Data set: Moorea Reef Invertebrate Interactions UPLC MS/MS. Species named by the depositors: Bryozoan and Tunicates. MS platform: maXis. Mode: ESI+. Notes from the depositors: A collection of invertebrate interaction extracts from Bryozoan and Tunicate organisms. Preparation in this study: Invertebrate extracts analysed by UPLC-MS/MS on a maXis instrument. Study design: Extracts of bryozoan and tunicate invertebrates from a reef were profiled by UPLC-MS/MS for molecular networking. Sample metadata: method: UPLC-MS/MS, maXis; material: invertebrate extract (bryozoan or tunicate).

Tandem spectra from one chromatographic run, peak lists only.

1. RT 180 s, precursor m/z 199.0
Ion m/z | Abund %
:--- | :---
157.0 | 100
159.0 | 100
139.0 | 89
177.0 | 87
175.0 | 85
141.0 | 70
121.0 | 68
176.0 | 40
122.9 | 39
139.0 | 37

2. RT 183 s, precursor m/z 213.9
Ion m/z | Abund %
:--- | :---
125.0 | 100
171.0 | 100
116.0 | 97
164.0 | 96
134.0 | 88
143.0 | 84
139.0 | 70
192.4 | 57
146.0 | 53
173.0 | 47

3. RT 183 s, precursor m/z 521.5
Ion m/z | Abund %
:--- | :---
451.5 | 100
424.5 | 83
404.5 | 59
424.5 | 58
499.0 | 55
498.5 | 54
444.9 | 48
507.5 | 48
507.5 | 46
424.5 | 40

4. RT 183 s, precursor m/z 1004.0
Ion m/z | Abund %
:--- | :---
944.0 | 100
879.6 | 30
151.0 | 25
864.1 | 25
779.6 | 21
337.4 | 20
810.9 | 20
804.3 | 19
197.0 | 19
951.6 | 17

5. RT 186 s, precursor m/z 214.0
Ion m/z | Abund %
:--- | :---
116.0 | 100
134.0 | 100
143.0 | 98
157.0 | 79
98.0 | 59
125.0 | 56
134.5 | 55
107.5 | 54
116.9 | 54
164.0 | 53

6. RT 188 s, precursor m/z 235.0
Ion m/z | Abund %
:--- | :---
234.9 | 100
131.0 | 85
233.0 | 78
218.9 | 77
180.9 | 76
178.0 | 50
195.5 | 45
167.0 | 44
200.9 | 42
185.0 | 42

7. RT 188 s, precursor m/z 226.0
Ion m/z | Abund %
:--- | :---
185.0 | 100
175.0 | 76
121.0 | 62
201.9 | 52
98.0 | 51
162.0 | 50
186.0 | 50
101.0 | 47
149.9 | 46
159.0 | 45

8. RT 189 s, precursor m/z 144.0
Ion m/z | Abund %
:--- | :---
125.0 | 100
101.0 | 41
134.0 | 40
116.9 | 36
116.0 | 34
134.9 | 30
135.0 | 27
133.7 | 17
135.0 | 16

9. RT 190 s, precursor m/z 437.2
Ion m/z | Abund %
:--- | :---
437.2 | 100
387.8 | 26
328.9 | 23
316.9 | 22
301.9 | 21
378.9 | 20
232.9 | 20
387.9 | 20
414.9 | 19
361.9 | 18

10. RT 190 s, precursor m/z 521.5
Ion m/z | Abund %
:--- | :---
498.5 | 100
395.5 | 52
386.5 | 51
231.1 | 43
508.0 | 42
451.5 | 41
442.5 | 35
369.0 | 34
390.8 | 34
197.0 | 34

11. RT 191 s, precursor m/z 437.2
Ion m/z | Abund %
:--- | :---
437.2 | 100
333.9 | 59
342.4 | 57
320.1 | 53
400.0 | 52
233.4 | 51
372.8 | 50
352.9 | 49
259.0 | 48
264.9 | 47

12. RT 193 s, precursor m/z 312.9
Ion m/z | Abund %
:--- | :---
276.9 | 100
294.9 | 88
312.9 | 44
221.9 | 36
99.0 | 36
140.9 | 34
274.9 | 33
237.0 | 32
234.0 | 31
262.4 | 31

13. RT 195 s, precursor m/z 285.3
Ion m/z | Abund %
:--- | :---
234.9 | 100
260.9 | 56
177.9 | 48
198.9 | 48
259.0 | 47
175.0 | 46
49.9 | 41
139.0 | 39
148.1 | 39
157.0 | 36

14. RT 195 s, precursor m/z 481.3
Ion m/z | Abund %
:--- | :---
481.3 | 100
271.1 | 25
367.9 | 24
341.4 | 24
318.9 | 22
401.4 | 20
313.2 | 20
355.9 | 19
375.3 | 18
331.0 | 17

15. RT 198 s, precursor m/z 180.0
Ion m/z | Abund %
:--- | :---
107.1 | 100
102.6 | 52
59.4 | 50
148.0 | 47
116.9 | 40
118.9 | 39
148.5 | 37
139.0 | 35
135.9 | 34
140.0 | 33

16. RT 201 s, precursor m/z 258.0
Ion m/z | Abund %
:--- | :---
252.9 | 100
234.9 | 88
200.9 | 76
173.0 | 70
193.5 | 68
201.9 | 61
198.9 | 60
199.1 | 58
143.0 | 57
203.9 | 56

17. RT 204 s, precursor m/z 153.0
Ion m/z | Abund %
:--- | :---
116.9 | 100
134.9 | 96
153.0 | 77
131.0 | 37
117.9 | 36
111.9 | 33
130.0 | 30
135.9 | 27
146.0 | 25
133.6 | 8

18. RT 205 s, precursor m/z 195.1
Ion m/z | Abund %
:--- | :---
175.0 | 100
157.0 | 68
153.0 | 63
138.1 | 47
166.0 | 42
165.1 | 35
193.0 | 34
120.0 | 32
132.0 | 31
139.0 | 31

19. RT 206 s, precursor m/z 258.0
Ion m/z | Abund %
:--- | :---
234.9 | 100
236.9 | 92
49.7 | 50
255.0 | 42
208.4 | 40
256.3 | 39
131.0 | 38
149.0 | 38
198.9 | 38
170.9 | 38

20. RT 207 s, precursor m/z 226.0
Ion m/z | Abund %
:--- | :---
157.0 | 100
121.0 | 47
139.0 | 47
175.0 | 39
182.9 | 33
143.9 | 33
55.3 | 31
134.9 | 29
129.0 | 28
167.0 | 27

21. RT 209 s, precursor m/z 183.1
Ion m/z | Abund %
:--- | :---
116.0 | 100
107.0 | 70
173.0 | 68
143.0 | 44
127.9 | 41
130.0 | 39
114.0 | 38
143.5 | 38
135.0 | 36
105.1 | 36

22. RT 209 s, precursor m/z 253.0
Ion m/z | Abund %
:--- | :---
235.0 | 100
216.9 | 46
253.0 | 23
198.9 | 19
218.9 | 19
134.7 | 18
236.9 | 18
196.9 | 16
184.3 | 16
176.0 | 15

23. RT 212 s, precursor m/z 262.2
Ion m/z | Abund %
:--- | :---
182.9 | 100
236.6 | 52
131.0 | 50
174.9 | 50
156.2 | 47
162.0 | 47
246.9 | 47
132.1 | 46
121.0 | 45
144.0 | 44

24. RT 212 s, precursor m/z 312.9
Ion m/z | Abund %
:--- | :---
312.9 | 100
260.9 | 75
294.9 | 55
247.9 | 42
75.3 | 30
174.9 | 26
228.9 | 26
290.9 | 26
131.0 | 25
245.9 | 25

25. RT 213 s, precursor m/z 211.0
Ion m/z | Abund %
:--- | :---
143.0 | 100
134.0 | 72
134.9 | 67
125.0 | 50
114.0 | 43
108.2 | 41
98.5 | 40
89.0 | 39
107.1 | 37
123.0 | 36

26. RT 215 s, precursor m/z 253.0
Ion m/z | Abund %
:--- | :---
234.9 | 100
198.9 | 81
216.9 | 49
194.9 | 37
199.9 | 33
235.9 | 32
72.4 | 27
203.3 | 25
208.9 | 25
238.0 | 25

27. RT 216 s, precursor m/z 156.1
Ion m/z | Abund %
:--- | :---
98.0 | 100
125.0 | 78
143.0 | 68
116.6 | 41
122.9 | 37
134.0 | 37
117.0 | 36
118.9 | 36
107.0 | 34
134.9 | 33

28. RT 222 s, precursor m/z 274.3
Ion m/z | Abund %
:--- | :---
140.9 | 100
235.0 | 93
149.0 | 67
216.9 | 58
186.4 | 47
261.9 | 46
102.1 | 44
198.9 | 44
272.4 | 43
55.7 | 42

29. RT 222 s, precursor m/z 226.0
Ion m/z | Abund %
:--- | :---
157.0 | 100
175.0 | 38
159.0 | 22
105.0 | 22
139.0 | 22
135.0 | 21
144.0 | 20
186.0 | 20
158.0 | 18
150.9 | 17

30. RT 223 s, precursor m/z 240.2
Ion m/z | Abund %
:--- | :---
168.9 | 100
116.0 | 59
131.0 | 58
73.7 | 56
191.9 | 56
175.9 | 53
193.9 | 53
230.9 | 49
134.9 | 47
147.1 | 44

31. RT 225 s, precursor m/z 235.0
Ion m/z | Abund %
:--- | :---
198.9 | 100
208.9 | 73
200.9 | 49
235.0 | 49
235.0 | 45
134.9 | 41
191.9 | 40
201.0 | 40
125.0 | 39
213.9 | 39

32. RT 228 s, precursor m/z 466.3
Ion m/z | Abund %
:--- | :---
412.3 | 100
430.3 | 36
408.9 | 34
430.0 | 33
412.4 | 32
152.1 | 29
260.9 | 29
451.1 | 29
337.3 | 28
378.2 | 28

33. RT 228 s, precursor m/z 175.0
Ion m/z | Abund %
:--- | :---
139.0 | 100
175.0 | 82
116.0 | 62
116.9 | 49
121.0 | 49
159.0 | 49
143.0 | 40
134.9 | 39
149.4 | 38
117.1 | 34

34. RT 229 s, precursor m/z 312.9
Ion m/z | Abund %
:--- | :---
299.9 | 100
276.9 | 96
294.9 | 90
190.9 | 69
144.5 | 64
312.9 | 62
231.9 | 57
188.0 | 55
295.2 | 55
295.9 | 55

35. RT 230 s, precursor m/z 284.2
Ion m/z | Abund %
:--- | :---
235.0 | 100
98.0 | 50
199.0 | 50
239.9 | 47
234.4 | 45
235.4 | 45
262.9 | 42
264.9 | 41
244.9 | 40
248.9 | 40

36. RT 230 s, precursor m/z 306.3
Ion m/z | Abund %
:--- | :---
200.2 | 100
165.2 | 50
212.9 | 48
185.9 | 45
238.9 | 44
259.0 | 43
54.1 | 42
102.1 | 42
156.2 | 42
131.0 | 39

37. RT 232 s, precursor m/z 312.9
Ion m/z | Abund %
:--- | :---
294.9 | 100
277.9 | 61
258.9 | 60
295.2 | 37
260.9 | 36
146.3 | 34
255.9 | 34
99.0 | 31
201.1 | 31
268.9 | 31

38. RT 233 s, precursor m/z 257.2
Ion m/z | Abund %
:--- | :---
198.9 | 100
236.9 | 99
186.9 | 70
154.1 | 67
164.9 | 67
191.9 | 57
240.1 | 57
121.1 | 56
192.9 | 53
239.9 | 53

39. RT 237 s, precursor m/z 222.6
Ion m/z | Abund %
:--- | :---
141.0 | 100
134.9 | 48
204.1 | 45
47.6 | 44
149.0 | 44
175.0 | 41
162.9 | 39
111.4 | 38
151.1 | 37
181.1 | 36

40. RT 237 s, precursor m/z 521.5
Ion m/z | Abund %
:--- | :---
442.5 | 100
368.5 | 67
480.5 | 56
434.9 | 41
483.8 | 40
404.5 | 35
417.3 | 35
451.5 | 35
431.8 | 33
433.5 | 33

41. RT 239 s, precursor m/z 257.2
Ion m/z | Abund %
:--- | :---
198.9 | 100
178.9 | 87
141.0 | 71
218.9 | 67
177.1 | 50
173.1 | 49
200.9 | 49
113.0 | 48
187.1 | 48
107.1 | 47

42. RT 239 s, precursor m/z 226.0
Ion m/z | Abund %
:--- | :---
139.0 | 100
175.0 | 82
157.0 | 51
200.9 | 45
84.5 | 38
134.5 | 35
193.0 | 34
148.9 | 33
171.1 | 33
166.4 | 32

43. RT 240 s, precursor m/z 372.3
Ion m/z | Abund %
:--- | :---
372.3 | 100
354.9 | 44
217.1 | 28
252.0 | 27
353.4 | 27
199.0 | 26
366.6 | 26
250.9 | 25
260.9 | 23
331.2 | 23

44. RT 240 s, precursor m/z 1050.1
Ion m/z | Abund %
:--- | :---
129.1 | 100
945.0 | 27
922.3 | 24
761.2 | 22
45.7 | 22
951.6 | 22
943.5 | 18
71.0 | 18
944.0 | 18
793.2 | 15

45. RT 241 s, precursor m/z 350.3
Ion m/z | Abund %
:--- | :---
244.2 | 100
200.2 | 31
165.7 | 26
212.6 | 25
323.9 | 25
239.9 | 25
219.2 | 23
190.1 | 22
244.2 | 22
299.9 | 21

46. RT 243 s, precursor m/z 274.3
Ion m/z | Abund %
:--- | :---
274.3 | 100
235.0 | 62
256.3 | 42
216.9 | 41
153.0 | 36
253.0 | 30
180.9 | 28
269.9 | 22
159.1 | 21
106.1 | 21

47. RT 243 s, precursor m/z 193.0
Ion m/z | Abund %
:--- | :---
134.9 | 100
116.9 | 55
133.1 | 53
171.0 | 49
153.0 | 44
155.9 | 43
186.9 | 41
179.0 | 40
136.9 | 39
141.0 | 35

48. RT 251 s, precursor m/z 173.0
Ion m/z | Abund %
:--- | :---
116.9 | 100
138.9 | 65
134.9 | 58
157.0 | 55
127.9 | 50
134.0 | 43
143.0 | 42
132.0 | 41
158.0 | 39
104.4 | 39

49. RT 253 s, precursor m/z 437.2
Ion m/z | Abund %
:--- | :---
437.2 | 100
257.9 | 43
336.9 | 38
378.9 | 38
150.0 | 37
262.0 | 35
348.9 | 35
227.1 | 35
284.9 | 35
341.9 | 35

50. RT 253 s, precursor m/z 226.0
Ion m/z | Abund %
:--- | :---
139.0 | 100
194.0 | 75
74.3 | 60
175.0 | 59
194.5 | 52
164.5 | 51
185.0 | 51
191.9 | 51
46.1 | 47
62.4 | 46

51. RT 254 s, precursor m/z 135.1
Ion m/z | Abund %
:--- | :---
125.0 | 100
99.0 | 45
116.9 | 43
117.9 | 42
125.5 | 42
51.1 | 38
98.0 | 32
134.9 | 32
121.1 | 27
96.1 | 4

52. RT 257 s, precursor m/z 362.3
Ion m/z | Abund %
:--- | :---
300.3 | 100
294.9 | 32
132.1 | 29
265.6 | 29
287.9 | 28
300.3 | 28
302.9 | 28
259.1 | 27
282.9 | 26
206.1 | 24

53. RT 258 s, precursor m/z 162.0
Ion m/z | Abund %
:--- | :---
134.0 | 100
72.7 | 61
121.6 | 57
134.9 | 44
145.9 | 42
98.0 | 40
121.1 | 38
126.0 | 36
122.0 | 29
55.0 | 13

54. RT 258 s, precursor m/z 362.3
Ion m/z | Abund %
:--- | :---
300.3 | 100
256.3 | 98
146.1 | 58
302.3 | 45
275.4 | 44
187.0 | 43
257.4 | 43
278.9 | 43
185.1 | 42
212.2 | 41

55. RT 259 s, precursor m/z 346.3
Ion m/z | Abund %
:--- | :---
284.3 | 100
193.6 | 70
346.3 | 65
308.9 | 64
290.9 | 61
102.1 | 59
281.9 | 59
221.6 | 58
306.9 | 55
230.6 | 52

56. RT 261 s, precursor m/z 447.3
Ion m/z | Abund %
:--- | :---
447.3 | 100
256.4 | 16
396.8 | 16
154.1 | 15
240.2 | 15
359.9 | 15
313.2 | 14
192.9 | 14
354.9 | 14
359.3 | 14

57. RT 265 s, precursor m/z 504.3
Ion m/z | Abund %
:--- | :---
504.3 | 100
455.5 | 42
413.3 | 40
370.9 | 38
416.8 | 38
363.2 | 37
368.9 | 37
406.8 | 37
357.3 | 34
487.2 | 34

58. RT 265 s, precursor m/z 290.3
Ion m/z | Abund %
:--- | :---
102.1 | 100
228.2 | 93
205.0 | 52
140.1 | 49
177.1 | 49
222.7 | 48
200.9 | 47
129.1 | 45
248.9 | 45
202.2 | 45

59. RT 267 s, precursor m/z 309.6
Ion m/z | Abund %
:--- | :---
294.9 | 100
269.9 | 69
229.1 | 68
276.9 | 67
289.9 | 65
107.1 | 64
224.9 | 62
288.9 | 62
294.9 | 62
231.1 | 60

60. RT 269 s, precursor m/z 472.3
Ion m/z | Abund %
:--- | :---
141.0 | 100
378.0 | 45
143.1 | 41
186.1 | 41
280.3 | 40
159.0 | 39
312.2 | 38
371.0 | 35
368.5 | 34
388.9 | 34

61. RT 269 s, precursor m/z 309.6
Ion m/z | Abund %
:--- | :---
294.9 | 100
287.6 | 60
246.1 | 50
260.9 | 49
248.4 | 48
289.6 | 48
210.4 | 47
149.0 | 46
161.1 | 46
163.1 | 46

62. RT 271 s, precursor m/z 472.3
Ion m/z | Abund %
:--- | :---
141.0 | 100
185.0 | 27
186.1 | 24
428.3 | 19
142.1 | 15
472.3 | 14
340.4 | 13
329.2 | 13
412.1 | 12
429.4 | 12

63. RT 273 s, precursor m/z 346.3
Ion m/z | Abund %
:--- | :---
284.3 | 100
285.3 | 78
346.3 | 67
188.6 | 55
294.9 | 54
173.0 | 50
224.4 | 50
311.9 | 38
243.6 | 37
231.1 | 36

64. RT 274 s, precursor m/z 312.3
Ion m/z | Abund %
:--- | :---
312.2 | 100
258.9 | 80
294.9 | 63
276.9 | 55
270.4 | 42
51.1 | 41
296.9 | 39
108.1 | 35
204.9 | 35
214.9 | 35

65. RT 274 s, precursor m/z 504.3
Ion m/z | Abund %
:--- | :---
504.3 | 100
421.9 | 45
377.8 | 43
295.1 | 38
399.4 | 37
150.0 | 34
366.8 | 34
324.9 | 33
403.6 | 33
251.0 | 31

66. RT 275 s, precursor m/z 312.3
Ion m/z | Abund %
:--- | :---
312.3 | 100
294.9 | 75
276.9 | 61
258.9 | 49
227.0 | 38
288.1 | 37
235.1 | 36
185.9 | 34
212.6 | 34
306.1 | 34

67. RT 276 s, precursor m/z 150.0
Ion m/z | Abund %
:--- | :---
134.9 | 100
120.2 | 54
107.1 | 52
116.9 | 50
133.1 | 45
121.9 | 23

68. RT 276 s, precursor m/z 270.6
Ion m/z | Abund %
:--- | :---
230.6 | 100
252.6 | 90
202.6 | 82
256.3 | 76
106.1 | 72
133.1 | 62
171.6 | 59
165.8 | 58
71.0 | 58
87.9 | 57

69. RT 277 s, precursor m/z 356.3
Ion m/z | Abund %
:--- | :---
356.3 | 100
175.1 | 11
212.9 | 10
232.0 | 10
348.9 | 10
311.0 | 10
194.9 | 9
264.8 | 9
264.9 | 9
354.0 | 9

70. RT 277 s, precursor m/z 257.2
Ion m/z | Abund %
:--- | :---
237.0 | 100
198.9 | 51
196.9 | 41
255.0 | 39
65.0 | 36
90.1 | 34
234.9 | 34
253.0 | 34
127.8 | 32
116.1 | 32

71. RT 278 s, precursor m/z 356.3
Ion m/z | Abund %
:--- | :---
356.3 | 100
166.5 | 26
101.3 | 22
219.1 | 22
338.9 | 19
45.8 | 19
262.8 | 19
280.4 | 18
75.1 | 17
252.6 | 17

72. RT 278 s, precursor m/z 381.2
Ion m/z | Abund %
:--- | :---
196.2 | 100
273.3 | 90
272.3 | 89
378.3 | 44
146.1 | 36
296.9 | 36
197.2 | 35
201.1 | 31
289.6 | 31
315.2 | 31

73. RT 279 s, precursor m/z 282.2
Ion m/z | Abund %
:--- | :---
252.6 | 100
243.6 | 61
242.9 | 55
261.0 | 50
235.0 | 48
255.9 | 48
219.6 | 47
233.9 | 47
183.6 | 43
115.0 | 42

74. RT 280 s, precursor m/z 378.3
Ion m/z | Abund %
:--- | :---
272.3 | 100
378.3 | 47
316.3 | 24
146.1 | 23
289.6 | 22
176.1 | 22
228.2 | 21
301.6 | 17
329.9 | 17
166.4 | 17

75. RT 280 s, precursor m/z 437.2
Ion m/z | Abund %
:--- | :---
437.2 | 100
100.5 | 24
295.4 | 23
323.2 | 21
319.6 | 21
419.3 | 21
378.9 | 21
368.9 | 20
341.2 | 19
184.1 | 19

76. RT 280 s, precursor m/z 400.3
Ion m/z | Abund %
:--- | :---
400.3 | 100
400.3 | 55
290.1 | 48
278.5 | 42
336.9 | 40
169.1 | 39
213.1 | 38
342.1 | 36
284.9 | 35
179.0 | 32

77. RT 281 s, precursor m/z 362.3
Ion m/z | Abund %
:--- | :---
256.3 | 100
300.3 | 92
362.3 | 56
146.1 | 35
301.3 | 24
344.3 | 23
302.3 | 21
238.2 | 21
172.0 | 20
272.6 | 20

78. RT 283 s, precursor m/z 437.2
Ion m/z | Abund %
:--- | :---
437.2 | 100
362.5 | 35
162.0 | 32
303.1 | 32
367.6 | 32
292.2 | 29
322.9 | 29
304.6 | 28
425.9 | 27
437.2 | 27

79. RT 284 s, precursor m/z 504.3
Ion m/z | Abund %
:--- | :---
504.3 | 100
486.2 | 10
488.3 | 7
502.3 | 5
454.1 | 5
468.2 | 5
482.0 | 4
478.3 | 4
361.6 | 4
432.9 | 4

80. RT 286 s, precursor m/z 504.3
Ion m/z | Abund %
:--- | :---
504.3 | 100
504.3 | 19
486.2 | 17
213.1 | 15
348.4 | 15
338.2 | 14
381.8 | 13
343.8 | 13
381.6 | 13
310.6 | 13

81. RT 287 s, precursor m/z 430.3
Ion m/z | Abund %
:--- | :---
428.3 | 100
341.2 | 67
295.2 | 51
430.3 | 46
194.9 | 43
131.0 | 41
286.0 | 39
108.1 | 35
161.1 | 34
262.4 | 34

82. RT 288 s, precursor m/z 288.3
Ion m/z | Abund %
:--- | :---
106.1 | 100
288.3 | 69
239.9 | 51
98.0 | 49
264.1 | 49
88.1 | 48
234.9 | 47
267.9 | 47
116.9 | 46
230.9 | 46

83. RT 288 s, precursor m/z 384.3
Ion m/z | Abund %
:--- | :---
384.3 | 100
322.9 | 90
232.9 | 64
297.9 | 63
271.4 | 51
338.9 | 51
234.2 | 48
261.4 | 48
331.4 | 48
65.9 | 47

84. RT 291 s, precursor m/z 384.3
Ion m/z | Abund %
:--- | :---
384.3 | 100
101.5 | 21
224.9 | 19
355.9 | 19
257.4 | 19
259.0 | 18
327.9 | 18
235.1 | 18
341.2 | 18
344.9 | 18

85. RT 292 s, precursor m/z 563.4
Ion m/z | Abund %
:--- | :---
563.4 | 100
424.8 | 35
561.4 | 32
451.5 | 30
444.3 | 30
284.0 | 29
262.1 | 28
437.2 | 28
444.2 | 27
395.9 | 25

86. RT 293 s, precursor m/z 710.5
Ion m/z | Abund %
:--- | :---
437.2 | 100
438.2 | 61
136.7 | 19
559.0 | 19
332.5 | 17
528.8 | 17
135.0 | 17
502.8 | 16
668.4 | 16
97.1 | 15

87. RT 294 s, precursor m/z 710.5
Ion m/z | Abund %
:--- | :---
437.2 | 100
438.2 | 59
451.8 | 24
264.0 | 23
475.9 | 23
354.3 | 21
638.0 | 20
489.3 | 20
425.9 | 19
604.8 | 19

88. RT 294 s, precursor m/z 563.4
Ion m/z | Abund %
:--- | :---
563.4 | 100
310.2 | 13
407.9 | 13
463.4 | 12
308.7 | 12
315.0 | 12
561.4 | 12
490.0 | 12
147.0 | 11
356.6 | 11

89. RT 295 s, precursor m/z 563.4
Ion m/z | Abund %
:--- | :---
563.4 | 100
446.9 | 10
133.6 | 10
223.6 | 10
424.8 | 9
328.6 | 8
453.3 | 8
339.5 | 8
340.1 | 8
410.9 | 8

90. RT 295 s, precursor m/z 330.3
Ion m/z | Abund %
:--- | :---
330.3 | 100
260.9 | 80
231.4 | 55
211.9 | 49
273.1 | 47
315.2 | 46
273.0 | 43
320.0 | 43
107.1 | 41
267.9 | 40

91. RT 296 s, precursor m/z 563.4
Ion m/z | Abund %
:--- | :---
563.4 | 100
423.0 | 7
378.9 | 6
417.9 | 5
376.9 | 5
264.1 | 5
563.5 | 5
460.8 | 5
237.7 | 5
402.9 | 5

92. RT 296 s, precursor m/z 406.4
Ion m/z | Abund %
:--- | :---
406.4 | 100
344.3 | 97
300.3 | 74
314.8 | 73
336.6 | 51
284.9 | 44
345.3 | 39
149.0 | 38
296.2 | 36
164.2 | 35

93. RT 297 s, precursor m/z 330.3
Ion m/z | Abund %
:--- | :---
330.3 | 100
244.4 | 40
261.9 | 38
270.9 | 38
196.9 | 37
242.9 | 36
224.9 | 34
312.3 | 33
299.9 | 30
242.4 | 28

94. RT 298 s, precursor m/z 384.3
Ion m/z | Abund %
:--- | :---
384.3 | 100
336.9 | 34
167.3 | 30
195.1 | 30
295.2 | 30
311.9 | 30
217.1 | 28
184.1 | 26
317.9 | 26
288.9 | 26

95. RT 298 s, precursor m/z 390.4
Ion m/z | Abund %
:--- | :---
328.3 | 100
132.1 | 76
284.3 | 54
390.4 | 52
287.1 | 45
150.0 | 40
231.1 | 37
250.6 | 37
102.1 | 36
149.0 | 36

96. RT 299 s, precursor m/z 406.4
Ion m/z | Abund %
:--- | :---
300.3 | 100
344.3 | 81
323.1 | 49
146.1 | 48
301.0 | 48
303.9 | 46
308.3 | 44
212.2 | 42
284.9 | 42
296.3 | 41

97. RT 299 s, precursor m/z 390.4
Ion m/z | Abund %
:--- | :---
328.3 | 100
269.1 | 51
251.1 | 47
265.9 | 47
292.9 | 44
245.2 | 42
279.8 | 42
329.2 | 42
305.2 | 39
193.2 | 38

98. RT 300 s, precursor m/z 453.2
Ion m/z | Abund %
:--- | :---
296.3 | 100
246.6 | 56
248.6 | 46
152.0 | 45
369.4 | 41
451.4 | 41
433.9 | 40
143.1 | 38
368.9 | 37
211.1 | 36

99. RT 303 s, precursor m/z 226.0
Ion m/z | Abund %
:--- | :---
121.0 | 100
167.0 | 53
157.0 | 44
123.0 | 39
92.5 | 39
113.5 | 37
182.9 | 36
74.6 | 35
105.0 | 35
130.9 | 35

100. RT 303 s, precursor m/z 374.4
Ion m/z | Abund %
:--- | :---
312.3 | 100
313.3 | 75
356.9 | 69
374.4 | 69
321.9 | 60
236.2 | 58
293.0 | 58
258.1 | 52
113.0 | 50
277.9 | 50
